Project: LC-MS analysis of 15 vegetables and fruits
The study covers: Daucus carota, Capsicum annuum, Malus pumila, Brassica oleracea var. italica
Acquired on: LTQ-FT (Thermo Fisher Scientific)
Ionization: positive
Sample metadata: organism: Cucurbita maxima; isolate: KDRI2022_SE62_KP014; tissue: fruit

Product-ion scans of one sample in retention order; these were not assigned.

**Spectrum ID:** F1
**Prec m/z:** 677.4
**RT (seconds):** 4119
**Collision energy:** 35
659.4 / 1.000
449.1 / 0.909
645.0 / 0.800
457.0 / 0.522
663.2 / 0.519
546.8 / 0.511
447.3 / 0.509
598.9 / 0.435
479.4 / 0.433
346.2 / 0.427
622.6 / 0.398
625.4 / 0.362
507.2 / 0.341
493.3 / 0.326
480.9 / 0.290
267.3 / 0.278
660.4 / 0.269
639.2 / 0.240

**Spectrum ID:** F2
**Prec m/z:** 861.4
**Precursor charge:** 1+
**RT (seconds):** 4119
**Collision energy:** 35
699.4 / 1.000
700.5 / 0.316
509.1 / 0.177
537.3 / 0.148
347.1 / 0.067
583.2 / 0.043
538.4 / 0.039
407.2 / 0.033
510.3 / 0.031

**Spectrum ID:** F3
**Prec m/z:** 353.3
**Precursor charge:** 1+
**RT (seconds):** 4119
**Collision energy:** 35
261.2 / 1.000
243.2 / 0.403
335.2 / 0.356
279.1 / 0.085
263.1 / 0.068
163.1 / 0.058
173.1 / 0.048
149.1 / 0.043
317.2 / 0.038
245.2 / 0.037
120.9 / 0.034

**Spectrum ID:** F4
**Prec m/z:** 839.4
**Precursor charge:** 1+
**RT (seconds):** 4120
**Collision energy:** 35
627.2 / 1.000
822.3 / 0.555
719.7 / 0.369
615.4 / 0.282
781.3 / 0.253
245.0 / 0.229
677.4 / 0.222
783.9 / 0.199
508.7 / 0.197
347.2 / 0.141
746.5 / 0.112

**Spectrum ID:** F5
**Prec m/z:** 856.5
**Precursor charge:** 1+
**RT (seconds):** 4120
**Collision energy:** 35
439.3 / 1.000
812.0 / 0.238
696.5 / 0.209
825.2 / 0.145
778.4 / 0.130
353.4 / 0.124
537.5 / 0.113
691.4 / 0.100
409.4 / 0.085
829.9 / 0.076
759.2 / 0.074
605.6 / 0.070
840.2 / 0.070
703.2 / 0.068
345.8 / 0.067
491.5 / 0.065
475.2 / 0.063
697.5 / 0.058

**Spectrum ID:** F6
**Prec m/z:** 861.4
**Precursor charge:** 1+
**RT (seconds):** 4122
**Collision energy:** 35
699.4 / 1.000
700.4 / 0.347
509.2 / 0.264
537.5 / 0.229
347.1 / 0.082
510.2 / 0.044
583.2 / 0.040
365.1 / 0.039
421.2 / 0.031

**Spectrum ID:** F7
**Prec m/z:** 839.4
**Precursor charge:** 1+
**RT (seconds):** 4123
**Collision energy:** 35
552.6 / 1.000
793.3 / 0.341
715.9 / 0.288
786.6 / 0.286
813.5 / 0.252
482.2 / 0.252
794.2 / 0.241
615.4 / 0.218
317.0 / 0.119
516.5 / 0.094
822.4 / 0.086
808.3 / 0.086
364.1 / 0.077

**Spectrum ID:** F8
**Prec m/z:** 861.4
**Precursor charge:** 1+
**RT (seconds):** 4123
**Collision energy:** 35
699.4 / 1.000
700.4 / 0.612
509.2 / 0.240
701.4 / 0.161
537.3 / 0.148
538.4 / 0.117
347.0 / 0.088
510.3 / 0.087
583.2 / 0.059
407.3 / 0.041
365.3 / 0.039
421.1 / 0.035

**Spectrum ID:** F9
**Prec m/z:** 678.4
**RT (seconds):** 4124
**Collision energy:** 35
659.9 / 1.000
368.0 / 0.542
607.2 / 0.483
632.0 / 0.336
660.8 / 0.326
350.3 / 0.312
553.9 / 0.310
542.8 / 0.287
625.1 / 0.273
313.2 / 0.269
403.7 / 0.259
320.1 / 0.245
646.1 / 0.209
436.4 / 0.201
366.2 / 0.186
523.8 / 0.169
661.6 / 0.160
469.1 / 0.127

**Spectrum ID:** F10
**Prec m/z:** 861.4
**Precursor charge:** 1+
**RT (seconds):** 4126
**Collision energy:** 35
699.4 / 1.000
700.3 / 0.321
509.2 / 0.210
537.3 / 0.130
538.3 / 0.068
347.1 / 0.058
365.2 / 0.041
583.2 / 0.037
407.1 / 0.034

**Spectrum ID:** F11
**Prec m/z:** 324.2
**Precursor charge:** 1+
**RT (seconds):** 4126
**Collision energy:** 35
268.1 / 1.000

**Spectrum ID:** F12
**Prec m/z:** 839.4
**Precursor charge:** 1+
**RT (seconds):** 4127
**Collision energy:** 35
821.8 / 1.000
776.2 / 0.497
813.4 / 0.435
816.9 / 0.369
824.1 / 0.318
443.4 / 0.317
804.1 / 0.255
564.3 / 0.228
510.2 / 0.196
336.8 / 0.176
768.0 / 0.155
802.6 / 0.135
736.9 / 0.114
631.5 / 0.084
